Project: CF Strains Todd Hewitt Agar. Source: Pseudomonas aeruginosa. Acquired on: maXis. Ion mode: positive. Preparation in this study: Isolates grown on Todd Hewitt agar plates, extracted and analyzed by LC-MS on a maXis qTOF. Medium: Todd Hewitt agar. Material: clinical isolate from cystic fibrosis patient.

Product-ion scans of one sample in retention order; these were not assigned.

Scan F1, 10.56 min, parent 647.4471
147.122 (88), 185.137 (115), 186.120 (100), 264.267 (100), 346.275 (124), 407.359 (91), 422.217 (94), 435.307 (96), 518.308 (146), 535.323 (319), 536.318 (104), 537.327 (137), 587.436 (103), 616.638 (91), 645.359 (112), 645.414 (92), 645.490 (144), 647.448 (999)

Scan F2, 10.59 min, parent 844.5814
117.091 (374), 157.157 (169), 159.132 (169), 175.135 (728), 177.114 (144), 186.122 (469), 215.147 (436), 233.177 (288), 244.159 (150), 273.186 (212), 274.190 (150), 840.575 (179), 841.548 (236), 842.112 (169), 842.552 (236), 842.591 (191), 842.922 (152), 844.583 (999)

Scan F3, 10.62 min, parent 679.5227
273.107 (254), 279.133 (240), 335.194 (179), 353.210 (198), 391.255 (999), 392.261 (415), 437.337 (189), 445.758 (177), 465.333 (214), 519.366 (184), 521.393 (693), 595.461 (186), 621.407 (464), 622.414 (217), 623.418 (191), 677.411 (497), 677.456 (448), 679.517 (535)

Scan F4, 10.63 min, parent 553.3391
98.987 (119), 133.084 (99), 151.144 (132), 165.085 (101), 193.194 (130), 254.071 (108), 275.164 (130), 282.200 (130), 298.353 (123), 336.226 (125), 389.194 (114), 441.224 (103), 497.275 (482), 498.275 (177), 533.376 (101), 550.624 (999), 551.355 (202), 551.626 (851)

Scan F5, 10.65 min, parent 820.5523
115.078 (182), 151.037 (187), 374.194 (213), 420.201 (242), 476.262 (466), 477.263 (340), 491.291 (196), 536.287 (206), 588.386 (240), 648.407 (264), 649.408 (485), 760.529 (240), 760.545 (209), 816.551 (342), 817.562 (221), 818.568 (587), 818.649 (201), 820.542 (999)

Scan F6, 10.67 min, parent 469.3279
142.940 (114), 165.092 (147), 179.114 (116), 189.014 (108), 198.964 (168), 217.925 (141), 231.204 (112), 243.962 (108), 295.186 (114), 312.851 (129), 329.170 (225), 343.220 (116), 397.255 (110), 466.428 (157), 467.369 (584), 467.431 (112), 467.565 (112), 469.329 (999)

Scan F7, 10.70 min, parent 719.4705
191.064 (80), 195.144 (68), 267.089 (67), 309.111 (77), 397.223 (79), 522.989 (63), 560.409 (69), 575.513 (62), 577.516 (108), 605.401 (67), 607.352 (66), 609.360 (120), 661.477 (93), 715.532 (111), 716.521 (344), 717.424 (110), 717.508 (167), 719.466 (999)

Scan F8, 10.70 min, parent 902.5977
76.904 (63), 216.929 (92), 364.164 (57), 389.183 (62), 406.192 (89), 406.265 (60), 418.184 (65), 430.180 (67), 739.615 (59), 748.568 (60), 790.475 (112), 816.559 (71), 842.561 (62), 844.579 (79), 846.579 (58), 875.529 (61), 900.591 (185), 902.599 (999)

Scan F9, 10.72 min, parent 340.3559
102.093 (283), 116.107 (261), 130.126 (159), 144.142 (208), 146.058 (219), 156.139 (159), 172.170 (222), 205.138 (169), 210.264 (159), 225.129 (180), 226.127 (184), 240.170 (166), 252.098 (219), 285.183 (201), 296.297 (155), 296.331 (184), 308.866 (155), 340.355 (999)

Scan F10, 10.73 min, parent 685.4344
132.104 (310), 137.064 (192), 200.092 (239), 242.103 (233), 270.090 (192), 285.107 (321), 293.733 (195), 299.316 (220), 346.277 (258), 512.371 (370), 568.361 (195), 624.425 (209), 624.479 (217), 627.429 (209), 648.418 (200), 683.448 (999), 683.507 (269), 685.438 (933)

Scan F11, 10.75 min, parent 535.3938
120.931 (58), 131.843 (59), 173.880 (59), 179.026 (48), 244.844 (48), 255.153 (50), 281.297 (176), 282.278 (999), 283.278 (252), 299.302 (272), 300.304 (50), 351.922 (54), 378.297 (56), 421.260 (71), 423.263 (178), 493.339 (73), 533.380 (183), 535.396 (504)

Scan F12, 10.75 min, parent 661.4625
216.141 (160), 278.136 (252), 320.149 (124), 324.148 (251), 334.201 (266), 380.206 (194), 436.264 (154), 440.224 (213), 441.229 (130), 492.328 (484), 493.328 (151), 508.358 (124), 550.363 (127), 552.351 (999), 552.465 (113), 553.352 (258), 659.444 (215), 661.466 (422)

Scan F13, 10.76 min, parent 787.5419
107.052 (57), 306.131 (70), 314.202 (86), 343.149 (72), 463.348 (66), 563.222 (136), 563.484 (63), 564.223 (65), 593.421 (76), 705.534 (131), 706.542 (61), 727.518 (396), 728.528 (56), 729.527 (82), 784.483 (71), 785.520 (76), 786.024 (64), 787.542 (999)

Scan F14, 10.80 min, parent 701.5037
151.108 (141), 161.061 (141), 177.093 (135), 207.136 (137), 221.082 (137), 264.161 (173), 267.090 (169), 273.188 (139), 301.214 (151), 350.246 (135), 420.255 (137), 589.391 (147), 633.439 (151), 698.955 (224), 699.460 (135), 699.569 (141), 699.977 (346), 701.509 (999)

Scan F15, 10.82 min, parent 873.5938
87.043 (154), 117.091 (355), 132.100 (171), 175.135 (151), 186.123 (394), 229.142 (179), 233.180 (201), 244.170 (341), 251.191 (162), 311.725 (162), 319.206 (154), 331.236 (193), 514.974 (162), 536.418 (176), 817.554 (165), 871.590 (204), 871.634 (160), 873.589 (999)

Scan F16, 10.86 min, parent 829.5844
87.045 (179), 200.115 (158), 242.300 (153), 243.161 (155), 250.120 (162), 250.154 (160), 295.114 (158), 305.170 (160), 306.122 (151), 339.126 (158), 425.261 (179), 527.310 (179), 657.447 (262), 774.552 (197), 802.580 (209), 825.624 (192), 826.604 (202), 829.585 (999)

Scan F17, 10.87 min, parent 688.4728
225.093 (120), 243.096 (122), 260.127 (127), 296.191 (134), 306.126 (113), 352.810 (113), 400.240 (148), 470.330 (118), 485.277 (113), 576.344 (595), 577.349 (173), 578.394 (124), 603.450 (146), 633.446 (205), 685.442 (318), 685.616 (136), 686.448 (417), 688.476 (999)

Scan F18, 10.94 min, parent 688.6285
122.076 (50), 132.177 (43), 167.089 (44), 175.074 (45), 225.135 (44), 263.264 (57), 317.266 (42), 465.322 (54), 553.515 (66), 576.477 (214), 577.481 (123), 583.528 (48), 685.590 (179), 685.666 (97), 686.596 (99), 686.642 (84), 686.688 (64), 688.628 (999)

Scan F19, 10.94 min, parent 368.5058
119.107 (300), 121.135 (264), 132.129 (417), 144.170 (386), 149.168 (233), 181.105 (245), 183.227 (380), 186.167 (276), 240.048 (257), 245.821 (270), 255.855 (306), 285.227 (337), 319.177 (447), 324.396 (999), 325.404 (582), 339.414 (239), 349.413 (398), 366.443 (233)

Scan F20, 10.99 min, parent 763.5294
186.124 (121), 207.205 (133), 234.139 (121), 240.089 (169), 336.223 (136), 380.238 (125), 488.365 (140), 587.398 (127), 592.362 (135), 593.375 (144), 633.440 (142), 651.416 (127), 654.429 (190), 702.427 (157), 705.343 (133), 760.526 (209), 761.519 (387), 763.529 (999)

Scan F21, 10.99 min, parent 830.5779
203.129 (140), 206.073 (91), 277.338 (90), 290.177 (107), 295.113 (130), 313.134 (110), 316.147 (119), 332.148 (152), 334.164 (103), 358.158 (98), 444.269 (99), 656.397 (94), 774.550 (150), 802.573 (107), 826.608 (106), 827.615 (106), 828.557 (252), 830.578 (999)

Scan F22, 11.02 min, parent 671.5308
102.896 (141), 126.129 (141), 137.127 (160), 192.025 (131), 211.106 (145), 272.738 (156), 275.219 (150), 279.145 (215), 295.006 (131), 324.280 (133), 328.320 (169), 355.146 (145), 453.427 (141), 459.409 (150), 647.605 (158), 669.678 (148), 669.759 (143), 671.525 (999)

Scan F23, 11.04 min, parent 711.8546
166.166 (123), 221.175 (85), 239.197 (128), 290.255 (99), 308.288 (131), 336.291 (125), 372.407 (110), 394.129 (101), 424.456 (216), 595.665 (114), 661.726 (122), 663.732 (113), 664.757 (120), 669.695 (116), 707.832 (175), 707.881 (98), 709.774 (108), 711.852 (999)

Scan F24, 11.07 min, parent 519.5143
176.101 (107), 177.224 (101), 208.144 (90), 237.195 (198), 292.191 (114), 307.315 (132), 334.236 (99), 345.055 (94), 375.371 (95), 381.272 (86), 420.376 (92), 441.898 (114), 462.494 (119), 513.696 (125), 517.436 (101), 517.491 (187), 517.615 (125), 519.517 (999)

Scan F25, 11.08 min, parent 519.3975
84.046 (107), 97.099 (100), 127.116 (134), 176.062 (130), 222.796 (109), 237.144 (98), 316.815 (114), 339.876 (98), 356.440 (112), 423.266 (100), 465.281 (98), 477.354 (110), 516.302 (93), 516.358 (125), 517.329 (114), 517.458 (105), 517.816 (110), 519.399 (999)

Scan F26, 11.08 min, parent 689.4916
204.768 (105), 224.061 (113), 268.189 (139), 271.260 (128), 278.124 (115), 293.175 (107), 294.056 (110), 353.111 (139), 355.068 (340), 356.114 (110), 357.055 (115), 396.276 (113), 418.249 (185), 543.741 (121), 577.369 (123), 686.436 (165), 687.466 (158), 689.495 (999)

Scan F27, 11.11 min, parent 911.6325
55.042 (420), 188.072 (528), 321.197 (426), 358.167 (426), 378.190 (738), 384.119 (414), 397.208 (433), 415.225 (547), 416.226 (471), 420.199 (611), 533.375 (414), 576.507 (407), 744.518 (655), 804.506 (433), 907.572 (719), 907.615 (573), 909.588 (999), 909.635 (757)

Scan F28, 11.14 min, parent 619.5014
92.071 (163), 109.122 (138), 172.127 (127), 175.179 (134), 200.220 (108), 221.240 (115), 255.206 (115), 276.212 (129), 291.312 (111), 325.279 (111), 398.239 (134), 483.096 (117), 506.485 (119), 574.498 (121), 594.532 (125), 617.549 (123), 617.597 (265), 619.495 (999)

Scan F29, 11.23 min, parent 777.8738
114.142 (187), 177.195 (216), 235.261 (300), 264.301 (210), 264.796 (184), 291.303 (243), 293.333 (196), 322.357 (208), 391.402 (210), 438.984 (199), 445.474 (193), 504.510 (199), 519.538 (202), 649.740 (368), 774.842 (999), 774.887 (380), 775.859 (341), 777.878 (605)

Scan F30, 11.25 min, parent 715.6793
221.193 (124), 291.862 (134), 343.296 (124), 456.320 (125), 496.219 (157), 497.390 (351), 497.440 (117), 498.389 (203), 545.450 (117), 603.544 (138), 605.425 (146), 647.587 (325), 649.606 (674), 660.506 (293), 661.503 (125), 661.629 (143), 713.602 (127), 715.675 (999)

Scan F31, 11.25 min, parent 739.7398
244.187 (150), 251.146 (208), 262.200 (95), 269.160 (154), 288.185 (109), 290.199 (214), 305.243 (115), 306.199 (328), 307.207 (83), 308.214 (999), 309.222 (93), 324.213 (111), 326.228 (139), 438.378 (135), 630.534 (104), 682.651 (205), 684.665 (185), 701.587 (82)

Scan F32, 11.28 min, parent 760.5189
88.052 (261), 132.102 (425), 175.133 (291), 186.123 (207), 213.079 (388), 215.167 (218), 216.928 (245), 223.091 (291), 264.122 (205), 354.194 (224), 401.953 (207), 497.284 (264), 647.354 (248), 702.527 (213), 727.983 (337), 756.537 (291), 758.494 (215), 760.521 (999)

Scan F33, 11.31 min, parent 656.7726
174.899 (87), 195.146 (122), 211.155 (87), 243.189 (108), 273.302 (143), 288.356 (178), 293.295 (136), 295.319 (92), 306.381 (91), 307.319 (122), 417.476 (108), 432.422 (147), 433.427 (113), 477.526 (356), 482.578 (115), 544.598 (402), 545.601 (149), 656.771 (999)

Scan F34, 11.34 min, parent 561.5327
91.000 (72), 117.118 (71), 147.045 (71), 162.081 (65), 173.022 (67), 203.174 (71), 282.337 (98), 322.837 (66), 377.437 (68), 414.213 (77), 448.373 (67), 449.382 (429), 450.385 (73), 451.397 (72), 497.406 (68), 559.504 (347), 559.641 (219), 561.533 (999)

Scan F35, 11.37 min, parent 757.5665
100.072 (112), 118.127 (143), 132.105 (165), 166.125 (112), 211.059 (339), 279.122 (114), 282.138 (129), 426.139 (210), 433.454 (124), 467.190 (127), 476.251 (119), 497.282 (238), 560.356 (124), 602.990 (119), 647.374 (148), 717.416 (188), 752.721 (124), 757.569 (999)

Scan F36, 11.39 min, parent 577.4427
127.072 (110), 135.119 (150), 137.130 (200), 141.095 (189), 151.143 (110), 159.114 (124), 173.095 (116), 187.112 (117), 205.158 (178), 233.150 (153), 235.170 (144), 251.163 (216), 253.182 (209), 269.176 (150), 295.184 (153), 463.305 (228), 575.427 (863), 577.445 (999)

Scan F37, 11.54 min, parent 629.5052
99.103 (46), 117.118 (47), 132.134 (53), 169.087 (47), 175.170 (58), 180.117 (52), 180.144 (51), 285.355 (44), 304.274 (52), 314.090 (44), 323.050 (48), 365.314 (42), 432.004 (51), 511.937 (58), 571.544 (44), 573.637 (48), 626.586 (57), 629.506 (999)

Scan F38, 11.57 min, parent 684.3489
149.075 (303), 221.130 (236), 222.129 (222), 225.092 (340), 239.146 (568), 241.147 (190), 264.180 (247), 285.069 (167), 299.123 (273), 335.294 (202), 341.090 (225), 355.145 (541), 359.104 (999), 360.104 (221), 361.106 (219), 429.181 (567), 430.178 (362), 431.179 (242)

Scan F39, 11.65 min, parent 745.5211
182.075 (218), 215.165 (243), 228.086 (243), 308.154 (263), 358.217 (230), 442.279 (379), 443.281 (223), 572.396 (207), 576.379 (400), 666.528 (266), 667.542 (240), 682.500 (420), 688.508 (999), 689.519 (212), 702.419 (526), 742.519 (536), 743.519 (278), 745.521 (842)

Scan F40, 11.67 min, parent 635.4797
84.042 (109), 133.085 (111), 180.113 (98), 189.166 (107), 225.125 (125), 262.098 (125), 291.240 (98), 316.143 (116), 353.231 (93), 521.316 (98), 522.331 (105), 564.262 (98), 613.382 (96), 632.430 (107), 632.483 (160), 633.381 (200), 633.462 (111), 635.478 (999)

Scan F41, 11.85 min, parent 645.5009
157.102 (58), 165.192 (38), 176.876 (41), 177.086 (135), 193.118 (69), 269.151 (42), 337.229 (85), 380.235 (49), 419.230 (40), 475.312 (39), 497.383 (83), 577.116 (43), 608.420 (999), 609.427 (100), 641.917 (47), 642.572 (41), 643.478 (41), 643.506 (71)

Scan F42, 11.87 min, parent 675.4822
103.041 (67), 157.125 (62), 177.081 (70), 238.183 (69), 265.177 (94), 309.198 (76), 322.238 (67), 338.268 (73), 377.318 (64), 451.225 (75), 474.310 (138), 531.377 (65), 563.359 (77), 564.368 (140), 587.437 (67), 673.538 (81), 673.557 (62), 675.482 (999)

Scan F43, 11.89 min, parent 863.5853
157.124 (80), 186.129 (77), 219.108 (67), 293.138 (67), 305.140 (72), 311.116 (178), 319.170 (64), 329.127 (72), 351.226 (68), 367.170 (83), 425.193 (73), 735.573 (69), 752.456 (69), 803.580 (91), 842.846 (81), 859.599 (110), 861.566 (280), 863.583 (999)

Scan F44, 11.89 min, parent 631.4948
177.109 (197), 242.288 (152), 324.230 (156), 357.069 (232), 418.257 (183), 467.671 (188), 474.310 (800), 475.314 (333), 499.336 (150), 530.376 (762), 531.380 (458), 586.440 (999), 628.407 (244), 628.759 (264), 629.414 (344), 629.462 (190), 629.549 (159), 631.490 (150)

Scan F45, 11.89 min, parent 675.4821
109.103 (72), 238.172 (83), 239.182 (73), 241.103 (75), 322.239 (122), 331.222 (80), 408.231 (77), 465.356 (77), 474.316 (74), 563.357 (255), 592.486 (83), 599.405 (73), 609.973 (83), 614.469 (89), 615.480 (142), 672.602 (131), 673.533 (121), 675.483 (999)

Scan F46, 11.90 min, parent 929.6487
117.088 (178), 157.132 (144), 175.134 (155), 186.134 (144), 200.120 (140), 214.130 (129), 215.140 (153), 262.181 (131), 389.238 (189), 532.336 (124), 846.631 (124), 847.624 (124), 848.665 (160), 869.629 (129), 925.602 (151), 926.677 (220), 927.677 (127), 929.644 (999)

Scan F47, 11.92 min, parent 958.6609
197.110 (134), 207.131 (108), 273.187 (117), 586.438 (120), 598.044 (152), 606.312 (110), 637.242 (117), 716.419 (129), 811.551 (134), 825.725 (143), 879.617 (160), 898.643 (253), 939.076 (152), 954.682 (122), 955.682 (110), 955.965 (110), 956.649 (185), 958.656 (999)

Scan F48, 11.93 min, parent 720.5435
131.160 (170), 260.132 (177), 280.151 (218), 392.280 (162), 417.295 (166), 453.299 (309), 474.315 (199), 481.299 (173), 496.283 (166), 525.375 (179), 530.372 (326), 531.383 (231), 564.427 (164), 586.442 (425), 587.443 (265), 608.409 (386), 718.562 (160), 720.543 (999)

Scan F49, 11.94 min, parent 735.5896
279.136 (162), 334.186 (150), 381.268 (146), 391.257 (999), 392.264 (196), 393.264 (194), 409.268 (313), 418.295 (154), 521.398 (330), 540.409 (204), 608.425 (168), 623.449 (261), 651.525 (142), 677.472 (166), 678.496 (257), 733.478 (237), 733.550 (148), 735.586 (235)

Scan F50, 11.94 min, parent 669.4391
87.044 (190), 157.120 (213), 211.151 (193), 216.925 (190), 291.008 (203), 336.982 (206), 409.342 (193), 450.162 (213), 523.322 (196), 538.534 (203), 544.580 (283), 586.434 (296), 586.511 (273), 587.450 (443), 667.507 (200), 667.545 (253), 667.639 (276), 669.443 (999)

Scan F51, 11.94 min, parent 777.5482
130.160 (160), 247.065 (114), 265.064 (154), 283.077 (167), 339.137 (149), 349.727 (122), 375.325 (114), 391.260 (342), 392.259 (149), 505.361 (121), 521.389 (170), 539.415 (134), 665.418 (213), 715.512 (152), 735.592 (250), 775.536 (979), 775.611 (187), 777.550 (999)

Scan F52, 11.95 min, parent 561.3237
90.980 (127), 195.098 (129), 227.202 (140), 281.294 (152), 310.309 (204), 327.333 (134), 379.295 (127), 497.473 (125), 506.358 (117), 515.317 (254), 515.350 (150), 517.373 (121), 519.432 (119), 545.471 (140), 557.422 (115), 559.386 (513), 559.517 (999), 561.326 (638)

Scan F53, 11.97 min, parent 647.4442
135.092 (114), 209.858 (130), 368.238 (128), 441.314 (140), 527.446 (132), 580.451 (130), 591.389 (184), 592.420 (114), 601.433 (166), 605.379 (112), 608.421 (999), 609.424 (416), 644.393 (112), 644.512 (120), 644.973 (138), 645.408 (136), 645.481 (156), 647.440 (616)

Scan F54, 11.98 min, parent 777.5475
130.158 (96), 239.086 (59), 267.086 (118), 283.073 (74), 312.180 (51), 376.170 (53), 464.331 (53), 521.394 (79), 605.406 (71), 663.416 (70), 665.421 (68), 715.521 (118), 718.526 (84), 735.423 (53), 774.507 (54), 774.630 (84), 775.529 (814), 777.546 (999)

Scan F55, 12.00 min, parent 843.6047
129.055 (41), 166.128 (46), 186.123 (37), 249.102 (46), 258.163 (39), 293.202 (37), 435.280 (48), 452.178 (38), 516.918 (39), 542.496 (46), 608.436 (44), 649.492 (51), 731.482 (61), 761.601 (67), 777.525 (66), 783.581 (86), 784.593 (40), 843.603 (999)

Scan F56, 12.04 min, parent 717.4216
278.134 (105), 280.152 (105), 291.122 (102), 410.307 (97), 425.762 (100), 427.272 (137), 440.265 (97), 441.220 (161), 453.299 (107), 495.253 (119), 496.286 (143), 497.279 (999), 498.281 (551), 586.460 (119), 608.410 (472), 609.418 (129), 674.760 (105), 717.430 (335)

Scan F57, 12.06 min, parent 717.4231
122.061 (71), 137.104 (67), 140.910 (66), 235.156 (60), 294.182 (71), 393.275 (76), 404.259 (63), 441.209 (87), 477.240 (61), 496.283 (189), 497.279 (999), 498.279 (244), 548.395 (67), 564.421 (78), 608.414 (241), 609.422 (81), 660.514 (121), 717.420 (302)

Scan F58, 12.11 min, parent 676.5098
87.977 (188), 191.100 (170), 216.996 (173), 226.144 (168), 240.195 (297), 243.152 (165), 283.183 (168), 324.256 (168), 352.250 (188), 545.632 (165), 546.366 (175), 564.389 (292), 594.505 (183), 616.490 (511), 617.497 (209), 642.475 (196), 673.545 (199), 676.509 (999)

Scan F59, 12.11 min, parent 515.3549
88.091 (130), 92.970 (141), 107.966 (211), 111.042 (139), 149.094 (169), 157.085 (148), 158.964 (176), 174.938 (127), 175.952 (127), 176.061 (209), 195.856 (127), 256.265 (169), 282.084 (121), 283.263 (137), 303.236 (172), 350.999 (134), 415.781 (174), 515.357 (999)

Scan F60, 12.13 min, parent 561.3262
74.892 (171), 80.950 (127), 206.082 (127), 216.923 (129), 361.800 (198), 371.165 (143), 382.281 (125), 397.328 (171), 457.274 (194), 495.413 (143), 518.987 (129), 521.366 (171), 551.639 (138), 558.844 (125), 559.376 (533), 559.439 (129), 559.513 (494), 561.326 (999)

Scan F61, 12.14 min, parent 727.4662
87.047 (154), 157.116 (160), 200.126 (145), 226.956 (135), 229.148 (175), 235.160 (137), 288.190 (160), 297.933 (177), 430.906 (158), 623.373 (190), 660.437 (164), 685.443 (425), 723.546 (166), 724.559 (156), 724.815 (267), 725.141 (216), 725.499 (337), 727.464 (999)

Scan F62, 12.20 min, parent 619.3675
161.064 (131), 177.011 (114), 192.039 (99), 203.125 (121), 208.943 (129), 209.047 (110), 323.261 (123), 331.954 (127), 467.311 (110), 496.777 (103), 519.033 (101), 522.881 (118), 563.332 (99), 616.574 (134), 617.298 (110), 617.470 (153), 617.513 (161), 619.366 (999)

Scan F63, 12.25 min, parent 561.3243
144.074 (165), 190.049 (133), 205.079 (140), 216.917 (133), 252.866 (176), 255.240 (130), 308.294 (158), 353.132 (130), 469.315 (167), 503.480 (151), 516.305 (135), 518.462 (171), 521.374 (153), 535.386 (130), 546.420 (130), 559.378 (528), 559.515 (311), 561.325 (999)

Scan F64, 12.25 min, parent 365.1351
90.978 (999), 140.080 (688), 158.971 (960), 162.049 (558), 183.187 (830), 184.170 (688), 189.086 (623), 204.968 (519), 205.082 (402), 207.097 (584), 213.099 (934), 307.279 (571), 324.334 (662), 349.317 (376), 363.317 (649)

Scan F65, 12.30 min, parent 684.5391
88.049 (128), 149.058 (166), 177.049 (187), 177.113 (124), 195.062 (203), 221.042 (180), 226.947 (164), 239.054 (999), 257.065 (324), 295.114 (320), 296.118 (175), 313.127 (310), 426.249 (189), 465.256 (148), 505.339 (130), 547.010 (137), 577.371 (252), 681.549 (160)

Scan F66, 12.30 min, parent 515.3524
109.127 (185), 111.111 (132), 121.899 (142), 135.121 (135), 175.032 (132), 176.062 (234), 198.115 (132), 249.183 (130), 255.232 (169), 289.198 (137), 302.197 (137), 363.770 (132), 371.171 (135), 469.315 (149), 469.349 (132), 473.395 (128), 512.513 (154), 515.352 (999)

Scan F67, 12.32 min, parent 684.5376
95.085 (165), 177.048 (226), 211.086 (174), 226.954 (276), 239.055 (999), 240.062 (186), 257.066 (311), 258.071 (186), 295.120 (332), 296.127 (158), 313.129 (379), 313.228 (167), 425.253 (393), 426.257 (184), 451.845 (155), 493.719 (155), 539.363 (155), 648.440 (158)

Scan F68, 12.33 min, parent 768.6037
90.976 (193), 210.074 (185), 226.950 (270), 265.990 (208), 278.133 (288), 322.125 (401), 350.196 (226), 369.206 (229), 391.280 (999), 424.272 (211), 425.271 (247), 466.481 (216), 519.354 (413), 554.404 (290), 640.673 (195), 684.531 (193), 764.542 (236), 766.583 (216)

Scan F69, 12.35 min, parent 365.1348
92.984 (811), 112.961 (339), 124.109 (405), 125.012 (500), 158.961 (631), 162.054 (368), 162.997 (999), 215.871 (462), 226.950 (641), 256.305 (358), 335.324 (584), 363.170 (320)

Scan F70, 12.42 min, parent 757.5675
87.046 (185), 203.124 (101), 213.075 (78), 223.055 (117), 420.886 (82), 503.104 (124), 561.246 (80), 584.377 (77), 645.451 (218), 666.687 (88), 689.491 (168), 691.510 (258), 692.517 (166), 753.542 (84), 754.534 (80), 755.466 (125), 755.544 (168), 757.567 (999)

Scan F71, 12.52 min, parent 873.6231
158.961 (176), 187.109 (173), 226.953 (170), 235.150 (204), 248.871 (202), 259.107 (170), 294.931 (196), 324.115 (242), 361.149 (199), 362.160 (366), 366.971 (199), 384.226 (219), 404.336 (190), 411.862 (190), 845.301 (210), 870.604 (881), 871.611 (478), 873.632 (999)

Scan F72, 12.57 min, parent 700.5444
99.082 (137), 137.095 (179), 226.947 (230), 227.804 (163), 253.071 (142), 294.939 (161), 303.059 (149), 304.008 (156), 325.199 (345), 331.254 (137), 405.015 (140), 429.219 (163), 487.338 (142), 519.368 (259), 645.370 (289), 669.927 (170), 698.444 (151), 700.546 (999)

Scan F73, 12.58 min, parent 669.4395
141.059 (54), 158.964 (46), 179.076 (48), 186.131 (49), 195.067 (54), 197.079 (50), 241.072 (141), 299.303 (46), 323.157 (51), 329.243 (49), 362.916 (49), 434.964 (49), 580.086 (44), 593.400 (50), 629.017 (46), 667.494 (87), 667.641 (44), 669.441 (999)

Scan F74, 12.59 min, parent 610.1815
147.066 (138), 222.083 (156), 239.094 (401), 240.094 (178), 266.996 (133), 281.050 (185), 283.265 (160), 285.007 (571), 287.006 (156), 299.062 (210), 339.215 (128), 355.067 (999), 356.072 (553), 357.065 (330), 373.073 (173), 418.991 (173), 470.163 (138), 489.049 (132)
